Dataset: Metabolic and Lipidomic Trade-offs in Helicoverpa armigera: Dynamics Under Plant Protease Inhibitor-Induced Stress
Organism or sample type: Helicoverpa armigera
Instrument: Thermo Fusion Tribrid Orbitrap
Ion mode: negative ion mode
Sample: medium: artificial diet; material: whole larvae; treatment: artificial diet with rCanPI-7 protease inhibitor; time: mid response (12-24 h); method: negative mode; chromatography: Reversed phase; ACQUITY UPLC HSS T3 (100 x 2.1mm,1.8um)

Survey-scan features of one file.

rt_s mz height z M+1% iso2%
582 846.452 2.0e4 1 47 -
582 949.454 1.5e4 - - -
582 744.526 1.3e4 - - -
582 914.438 1.3e4 - - -
582 345.104 1.2e4 - - -
582 643.532 1.1e4 - - -
582 664.485 1.1e4 - - -
582 777.519 1.1e4 - - -
582 405.203 1.0e4 - - -
582 731.470 9.4e3 - - -
584 446.377 6.6e4 - - -
584 934.504 3.8e4 1 38 -
584 519.406 2.8e4 1 36 -
584 807.504 2.2e4 1 79 -
584 625.425 2.1e4 - - -
584 651.355 2.0e4 - - -
584 731.489 2.0e4 - - -
584 1002.491 1.8e4 - - -
584 1070.479 1.1e4 - - -
586 866.517 6.9e4 1 50 -
586 845.519 4.3e4 1 46 -
586 563.469 3.6e4 1 32 -
586 916.533 2.7e4 1 46 -
586 743.534 2.5e4 - - -
586 709.428 2.2e4 - - -
586 760.513 1.9e4 1 55 -
586 614.501 1.8e4 - - -
586 984.520 1.7e4 - - -
587 699.469 6.1e4 1 45 -
587 862.439 5.8e4 1 39 30
587 1076.430 5.1e4 - - -
587 930.427 3.4e4 - - -
587 767.458 3.0e4 - - -
587 1144.417 2.6e4 - - -
587 673.528 1.9e4 - - -
587 821.472 1.6e4 - - -
587 835.444 1.5e4 - - -
587 932.424 1.2e4 - - -
587 495.406 1.1e4 - - -
587 799.494 1.1e4 - - -
